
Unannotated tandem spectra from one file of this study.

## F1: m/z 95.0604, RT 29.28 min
abundant, above 50% of base peak: 95.0603
low abundance, below 15%: 78.0338
